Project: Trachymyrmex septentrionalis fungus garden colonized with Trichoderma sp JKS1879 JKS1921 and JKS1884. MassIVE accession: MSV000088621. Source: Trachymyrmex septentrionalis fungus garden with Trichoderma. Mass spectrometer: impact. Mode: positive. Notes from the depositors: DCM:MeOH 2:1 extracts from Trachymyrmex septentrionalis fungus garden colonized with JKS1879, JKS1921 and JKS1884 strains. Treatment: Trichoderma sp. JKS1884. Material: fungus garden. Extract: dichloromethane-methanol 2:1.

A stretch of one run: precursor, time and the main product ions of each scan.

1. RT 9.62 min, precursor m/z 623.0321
{(269.9405 0.04), (287.9496 0.05), (289.9502 0.04), (290.9306 0.04), (291.9369 0.05), (300.3255 0.10), (309.9473 0.04), (329.9559 0.04), (331.9529 0.12), (333.9488 0.05), (351.9596 0.07), (352.9400 0.05), (353.9533 0.08), (373.9586 0.05), (393.9708 0.22), (394.9846 0.04), (413.9804 0.11), (415.9675 0.13), (455.9862 0.21), (457.9842 0.04), (475.9922 0.24), (477.9890 0.38), (478.9730 0.04), (539.9495 0.05), (540.0053 0.93), (541.0101 0.13), (558.0165 0.27), (620.7068 0.18), (623.0327 1.00)}

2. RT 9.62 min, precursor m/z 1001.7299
{(253.0674 0.20), (256.1324 0.17), (389.2325 0.17), (405.2317 0.17), (406.2235 0.23), (445.2475 0.18), (446.2594 0.18), (489.2516 0.16), (491.2804 0.17), (504.2679 0.18), (505.2720 0.22), (559.3641 0.18), (565.3377 0.19), (575.3982 0.17), (587.3464 0.31), (588.3632 0.16), (605.3611 0.34), (630.3641 0.17), (687.4857 0.16), (699.4653 0.19), (702.5115 0.17), (717.4487 0.18), (719.4689 0.16), (723.4527 0.15), (741.4894 0.22), (759.4995 0.27), (783.5000 0.43), (784.5074 0.18), (853.5813 0.20), (871.5897 0.35), (872.5941 0.27), (873.5894 0.28), (913.6324 0.43), (914.6401 0.44), (915.6311 0.17), (1001.7253 1.00)}

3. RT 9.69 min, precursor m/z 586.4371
{(306.1256 0.06), (362.1858 0.17), (363.1888 0.05), (418.2504 0.54), (419.2513 0.11), (474.3117 1.00), (475.3151 0.33), (476.3159 0.05), (530.3758 0.27), (531.3766 0.12), (586.4396 0.07)}

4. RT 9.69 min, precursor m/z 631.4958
{(418.2514 0.23), (474.3115 1.00), (475.3134 0.28), (530.3760 0.52), (531.3773 0.19), (586.4359 0.28), (587.4420 0.13)}

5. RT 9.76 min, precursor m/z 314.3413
{(100.1152 0.05), (198.2222 0.07), (212.2353 0.07), (226.2547 0.08), (268.2959 0.05), (282.3144 1.00), (283.3176 0.14), (284.3254 0.04), (314.3384 0.10)}

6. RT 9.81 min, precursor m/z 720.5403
{(120.9700 0.08), (145.1016 0.06), (216.1371 0.17), (232.1300 0.08), (234.1514 0.15), (260.1321 0.16), (262.1437 0.10), (278.1376 0.24), (280.1555 0.07), (306.1295 0.12), (324.1425 0.22), (325.1459 0.05), (346.2653 0.05), (372.2462 0.07), (390.2647 0.16), (391.2673 0.05), (392.2795 0.08), (407.3396 0.06), (436.2705 0.23), (437.2708 0.09), (452.3007 0.10), (455.1934 0.06), (493.3925 0.05), (496.2841 0.54), (497.2910 0.24), (502.3918 0.09), (511.2637 0.12), (548.3970 0.22), (549.3995 0.07), (567.3239 0.13), (588.4025 0.05), (608.4125 0.78), (609.4157 0.28), (610.4236 0.10), (623.3909 0.09), (720.5391 1.00)}

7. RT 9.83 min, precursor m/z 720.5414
{(165.0928 0.08), (184.0760 0.05), (216.1392 0.08), (234.1493 0.07), (240.1569 0.06), (260.1265 0.08), (262.1406 0.15), (278.1394 0.14), (288.1255 0.08), (306.1338 0.12), (324.1397 0.17), (325.1456 0.08), (346.2709 0.10), (366.1654 0.06), (372.2476 0.06), (390.2620 0.17), (392.2776 0.07), (436.2606 0.15), (450.2899 0.07), (452.2869 0.05), (452.3166 0.10), (496.2874 0.41), (497.2995 0.07), (498.2880 0.08), (511.2568 0.12), (548.3964 0.11), (549.3845 0.05), (562.4055 0.07), (567.2739 0.05), (567.3165 0.12), (607.3915 0.06), (608.4104 0.32), (609.4184 0.21), (610.4288 0.10), (623.3823 0.09), (720.5410 1.00)}

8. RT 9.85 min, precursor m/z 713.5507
{(239.0555 0.14), (257.0656 0.04), (433.3061 1.00), (434.3069 0.25), (435.3100 0.06), (713.5471 0.33)}

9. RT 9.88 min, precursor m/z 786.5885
{(124.0932 0.05), (184.0745 0.59), (185.0782 0.04), (377.3153 0.02), (489.3542 0.03), (549.3370 0.03), (562.3392 0.04), (672.4459 0.02), (674.4548 0.13), (675.4742 0.07), (676.4617 0.03), (714.5637 0.02), (783.5793 0.03), (784.5682 0.18), (786.5867 1.00)}

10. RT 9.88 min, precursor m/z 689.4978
{(107.0934 0.07), (133.1066 0.06), (143.0907 0.04), (159.1177 0.05), (169.0567 0.07), (169.0855 0.06), (171.1146 0.06), (173.0963 0.09), (175.1174 0.04), (195.0675 0.15), (221.0486 0.04), (223.0644 0.04), (241.0718 0.30), (242.0700 0.06), (265.1882 0.04), (291.1927 0.04), (307.2543 0.07), (394.3127 0.04), (410.3162 0.04), (421.2705 0.05), (449.2424 0.04), (465.2395 0.18), (467.2624 0.13), (468.2572 0.07), (575.3071 0.04), (577.3205 0.05), (577.3676 0.27), (578.3680 0.09), (579.3850 0.52), (580.4024 0.12), (630.3774 0.05), (631.3660 0.04), (686.4465 0.24), (687.4383 0.16), (687.5920 0.04), (689.4963 1.00)}

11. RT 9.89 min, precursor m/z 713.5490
{(241.0702 0.07), (433.3066 1.00), (434.3115 0.26), (713.5471 0.29)}

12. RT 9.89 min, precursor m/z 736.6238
{(144.1063 0.12), (155.0923 0.08), (157.1002 0.22), (159.1223 0.18), (163.1486 0.08), (175.1136 0.08), (198.1113 0.07), (205.1559 0.08), (231.1712 0.08), (236.1467 0.17), (241.1933 0.09), (251.1757 0.15), (252.1885 0.08), (253.2002 0.07), (269.1811 0.08), (279.1387 0.12), (297.1407 0.07), (335.2757 0.10), (377.3202 1.00), (378.3315 0.15), (379.3245 0.08), (391.2513 0.35), (392.2629 0.13), (393.3155 0.26), (393.3530 0.08), (409.2681 0.20), (419.2206 0.07), (474.3779 0.25), (478.3527 0.09), (480.3709 0.10), (547.3847 0.07), (651.5272 0.13), (733.4095 0.09), (734.5878 0.28), (734.6344 0.13), (736.6221 0.48)}

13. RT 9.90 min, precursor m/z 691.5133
{(115.0929 0.01), (123.1248 0.01), (151.1166 0.01), (173.0992 0.01), (174.1158 0.01), (269.1864 0.02), (377.3214 0.03), (393.3057 0.02), (394.3220 0.02), (411.3208 0.02), (421.2586 0.02), (449.2416 0.02), (465.2445 0.03), (467.2650 0.03), (468.2570 0.02), (577.3663 0.06), (578.3812 0.03), (579.3893 0.25), (580.3865 0.07), (581.3842 0.02), (689.4944 0.33), (691.5126 1.00)}

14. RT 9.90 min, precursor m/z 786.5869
{(101.0771 0.02), (109.1103 0.02), (124.0916 0.06), (175.1498 0.03), (184.0761 0.50), (185.0819 0.06), (277.2178 0.02), (300.2939 0.02), (391.2898 0.03), (433.2970 0.02), (496.2629 0.02), (506.3576 0.02), (511.3616 0.03), (551.3262 0.04), (552.3339 0.02), (562.3320 0.03), (674.4532 0.14), (675.4510 0.03), (783.5508 0.02), (784.5714 0.18), (786.5881 1.00)}

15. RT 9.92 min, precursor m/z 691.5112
{(105.0662 0.02), (161.0874 0.02), (173.0961 0.02), (291.1143 0.02), (338.3477 0.02), (377.3185 0.03), (393.3116 0.02), (396.3329 0.02), (449.2556 0.02), (465.2469 0.08), (466.2332 0.02), (467.2609 0.03), (467.3786 0.02), (577.3651 0.16), (578.3744 0.06), (579.3833 0.23), (580.3906 0.05), (581.3599 0.02), (688.5401 0.02), (689.4998 0.39), (691.5109 1.00)}

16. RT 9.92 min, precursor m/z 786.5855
{(109.1062 0.03), (124.0910 0.09), (143.0736 0.03), (184.0738 0.59), (185.0770 0.04), (205.2009 0.03), (221.1188 0.03), (277.1375 0.02), (296.1366 0.03), (297.1035 0.03), (377.3344 0.03), (462.3162 0.03), (506.3214 0.03), (552.3483 0.03), (562.3325 0.06), (575.3893 0.02), (616.5243 0.04), (672.4405 0.07), (674.4548 0.16), (675.4637 0.07), (730.5362 0.03), (784.5707 0.14), (786.5869 1.00)}

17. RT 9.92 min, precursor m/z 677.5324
{(109.1083 0.11), (110.1012 0.06), (123.1251 0.05), (153.0562 0.09), (189.1101 0.05), (195.1414 0.05), (207.1037 0.08), (216.1380 0.04), (263.1232 0.11), (279.2313 0.07), (310.3468 0.05), (321.2357 0.05), (333.2056 0.08), (341.2959 0.05), (353.2646 0.04), (383.2418 0.05), (455.2108 0.06), (467.2390 0.04), (477.3817 0.05), (503.3604 0.04), (507.3889 0.06), (547.3981 1.00), (548.4037 0.28), (551.3095 0.04), (575.4591 0.04), (618.6680 0.04), (643.6304 0.04), (675.5076 0.05), (677.5421 0.08)}

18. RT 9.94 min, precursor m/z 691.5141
{(411.3247 0.02), (447.2372 0.02), (449.2594 0.03), (465.2438 0.15), (467.2578 0.05), (577.3695 0.21), (578.3748 0.08), (579.3810 0.24), (580.3951 0.04), (581.3901 0.04), (591.3680 0.02), (647.4173 0.03), (689.4954 0.50), (689.6059 0.02), (691.5091 1.00)}

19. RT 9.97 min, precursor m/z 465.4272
{(123.1090 0.01), (125.0534 0.01), (130.0449 0.01), (186.0856 0.02), (256.3032 0.01), (269.1372 0.01), (284.3341 0.05), (297.2275 0.01), (319.2871 0.02), (381.3552 0.01), (405.4005 0.01), (424.4558 0.01), (465.4262 1.00)}

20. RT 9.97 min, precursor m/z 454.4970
{(282.3113 0.07), (300.3252 1.00), (301.3315 0.14), (452.5179 0.75)}

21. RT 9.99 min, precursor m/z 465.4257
{(151.1113 0.01), (175.1018 0.01), (183.1767 0.01), (217.2104 0.01), (218.1253 0.01), (242.2843 0.01), (267.2697 0.02), (282.3214 0.01), (347.1684 0.01), (371.6832 0.01), (463.2272 0.01), (463.3605 0.01), (465.4268 1.00)}

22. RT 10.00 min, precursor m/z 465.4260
{(100.1164 0.02), (107.0729 0.02), (138.1317 0.02), (161.0226 0.01), (239.0588 0.01), (243.2859 0.01), (267.2723 0.02), (296.3397 0.02), (300.3259 0.01), (338.3729 0.02), (407.3542 0.01), (410.4074 0.02), (421.3399 0.01), (446.4513 0.02), (450.4495 0.02), (463.3153 0.01), (465.4263 1.00)}

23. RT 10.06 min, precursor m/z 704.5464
{(176.1044 0.10), (188.1060 0.10), (190.1230 0.65), (191.1273 0.10), (226.1209 0.13), (227.1044 0.13), (235.1311 0.06), (245.1167 0.44), (263.1332 0.14), (276.1589 0.12), (286.1431 0.86), (287.1505 0.10), (304.1549 0.82), (305.1582 0.26), (322.1649 1.00), (323.1637 0.25), (332.1549 0.13), (350.1595 0.60), (351.1638 0.15), (388.2857 0.07), (416.2765 0.13), (434.2882 0.74), (435.2925 0.17), (462.2841 0.36), (463.2845 0.11), (493.2517 0.12), (495.2664 0.09), (546.4109 0.08), (549.3063 0.15), (551.3367 0.07), (592.4169 0.11), (605.3878 0.08), (607.3970 0.07), (639.4921 0.25), (661.4342 0.10), (704.5491 0.50)}

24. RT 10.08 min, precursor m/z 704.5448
{(188.1086 0.06), (190.1237 0.29), (226.1201 0.05), (227.1085 0.10), (244.1361 0.05), (245.1183 0.26), (263.1308 0.04), (276.1607 0.18), (281.1384 0.06), (286.1428 1.00), (287.1506 0.12), (304.1531 0.58), (305.1590 0.08), (306.1642 0.04), (322.1636 0.91), (323.1693 0.14), (350.1613 0.46), (351.1613 0.16), (368.1772 0.07), (377.3102 0.04), (434.2874 0.52), (435.2856 0.04), (462.2823 0.38), (463.2861 0.06), (493.2534 0.07), (495.2569 0.07), (546.4044 0.04), (574.4009 0.05), (591.3804 0.09), (591.4224 0.04), (592.4114 0.11), (605.3888 0.05), (607.3915 0.04), (639.4952 0.14), (661.4401 0.05), (704.5419 0.25)}

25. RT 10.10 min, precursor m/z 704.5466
{(176.1122 0.07), (188.1069 0.09), (190.1257 0.44), (191.1241 0.05), (217.1252 0.05), (226.1243 0.06), (227.1077 0.10), (240.1431 0.05), (245.1172 0.43), (246.1207 0.09), (258.1487 0.09), (263.1260 0.07), (276.1619 0.25), (281.1360 0.09), (286.1429 0.86), (287.1485 0.13), (304.1537 0.82), (305.1543 0.09), (322.1648 1.00), (323.1649 0.16), (324.1706 0.05), (332.1492 0.09), (350.1622 0.61), (351.1617 0.18), (368.1705 0.10), (388.2791 0.08), (416.2805 0.09), (434.2882 0.43), (435.2938 0.18), (462.2855 0.45), (463.2893 0.12), (480.2946 0.08), (546.4130 0.07), (591.3865 0.06), (592.4163 0.07), (704.5468 0.24)}

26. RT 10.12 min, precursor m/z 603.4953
{(135.0822 0.05), (135.1190 0.03), (137.0574 0.03), (188.1172 0.03), (205.2016 0.03), (209.1767 0.03), (212.2429 0.03), (235.0920 0.03), (251.1239 0.03), (267.2727 0.03), (284.3298 0.03), (297.2291 0.03), (307.2649 0.03), (321.2839 0.03), (600.5391 0.04), (601.4826 0.14), (601.5483 0.06), (603.4941 1.00)}

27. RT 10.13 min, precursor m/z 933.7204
{(195.0994 0.13), (247.1337 0.15), (317.2096 0.18), (335.2169 0.27), (336.2208 0.09), (485.3661 0.12), (486.3633 0.13), (502.2569 0.09), (558.3936 0.10), (566.3983 0.08), (569.3880 0.09), (599.5037 0.20), (621.4798 0.11), (625.4709 0.09), (653.4680 0.21), (654.4978 0.10), (680.4954 0.15), (681.4983 0.18), (693.5042 0.12), (707.5259 0.10), (763.5916 0.08), (764.5884 0.26), (793.5933 0.20), (794.6060 0.24), (804.6012 0.18), (804.6310 0.17), (805.6212 0.09), (815.6227 0.12), (817.6256 0.09), (845.6234 1.00), (846.6473 0.54), (847.6335 0.23), (915.7103 0.31), (916.7209 0.14), (917.7449 0.09), (933.7104 0.43)}

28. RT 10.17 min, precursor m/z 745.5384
{(247.1304 0.09), (335.2184 0.17), (433.3061 1.00), (434.3095 0.28), (435.3095 0.08), (492.3181 0.15), (505.3309 0.11), (506.3358 0.05), (657.4491 0.33), (658.4537 0.16), (659.4525 0.05), (727.5210 0.05), (745.5377 0.11)}

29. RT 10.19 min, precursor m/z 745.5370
{(247.1325 0.05), (317.2054 0.04), (335.2180 0.11), (433.3059 1.00), (434.3082 0.28), (435.3131 0.04), (492.3194 0.19), (493.3199 0.05), (505.3243 0.13), (506.3332 0.05), (616.4423 0.17), (617.4478 0.05), (657.4462 0.16), (658.4538 0.07), (727.5292 0.04), (745.5327 0.07)}

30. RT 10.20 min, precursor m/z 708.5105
{(439.2029 0.16), (440.2026 0.06), (495.2639 0.95), (496.2678 0.27), (497.2702 0.06), (551.3271 1.00), (552.3304 0.37), (553.3311 0.10), (607.3897 0.88), (608.3917 0.35), (609.3949 0.07), (663.4540 0.60), (664.4574 0.27), (665.4658 0.07)}

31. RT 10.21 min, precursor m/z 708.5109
{(439.2021 0.19), (440.2063 0.05), (495.2643 1.00), (496.2685 0.29), (497.2726 0.06), (551.3270 0.98), (552.3304 0.34), (553.3341 0.07), (607.3899 0.80), (608.3936 0.30), (609.3965 0.07), (663.4524 0.48), (664.4560 0.22), (665.4589 0.05)}

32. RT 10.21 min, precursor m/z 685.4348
{(685.4346 1.00)}

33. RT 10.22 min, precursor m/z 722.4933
{(439.1995 0.16), (440.2050 0.04), (495.2644 0.73), (496.2684 0.23), (551.3267 0.68), (552.3298 0.26), (553.3338 0.05), (607.3894 0.54), (608.3936 0.23), (609.3992 0.05), (663.4529 0.24), (664.4574 0.12), (685.4344 1.00), (686.4305 0.07)}

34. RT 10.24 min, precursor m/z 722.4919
{(439.2015 0.21), (440.2076 0.06), (495.2645 0.99), (496.2693 0.27), (497.2712 0.06), (551.3271 0.96), (552.3315 0.33), (553.3336 0.08), (607.3881 0.53), (608.3953 0.25), (609.4016 0.05), (663.4525 0.28), (664.4590 0.18), (685.4341 1.00), (686.4349 0.07)}

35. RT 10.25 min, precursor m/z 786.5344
{(123.0928 0.11), (124.0907 1.00), (125.0871 0.19), (184.0751 0.06), (495.2623 0.27), (496.2679 0.09), (551.3259 0.24), (552.3275 0.10), (607.3881 0.25), (608.3942 0.09), (663.4539 0.18), (664.4622 0.06)}

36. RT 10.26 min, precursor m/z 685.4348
{(685.4349 1.00)}

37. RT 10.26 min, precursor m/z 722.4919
{(439.2009 0.15), (495.2648 0.79), (496.2683 0.22), (497.2664 0.04), (551.3260 0.77), (552.3286 0.27), (553.3319 0.05), (607.3898 0.54), (608.3920 0.23), (609.3969 0.05), (663.4510 0.28), (664.4578 0.14), (685.4348 1.00), (686.4401 0.07)}

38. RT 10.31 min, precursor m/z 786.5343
{(123.0962 0.05), (124.0906 1.00), (125.0897 0.11), (184.0755 0.20), (439.1978 0.04), (495.2653 0.13), (496.2672 0.05), (551.3278 0.16), (552.3373 0.05), (607.3879 0.10), (608.3860 0.06), (663.4569 0.07)}

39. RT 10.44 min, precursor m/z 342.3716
{(156.1735 0.04), (183.0801 0.04), (254.2863 0.46), (255.2868 0.10), (272.2932 0.36), (274.3068 0.04), (282.3175 0.12), (310.3484 0.05), (340.3922 1.00), (342.3725 0.07)}

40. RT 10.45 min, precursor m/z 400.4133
{(100.1171 0.08), (147.1192 0.07), (155.1043 0.07), (173.0102 0.06), (174.9941 0.06), (184.9667 0.06), (265.9398 0.06), (282.3146 1.00), (283.3148 0.21), (284.2614 0.06), (284.3303 0.23), (285.3384 0.06), (296.3322 0.09), (300.3256 0.38), (310.3473 0.11), (311.9387 0.06), (312.3204 0.06), (314.3430 0.12), (331.2074 0.07), (344.3504 0.38), (345.3449 0.09), (397.4347 0.09), (398.4146 0.07)}
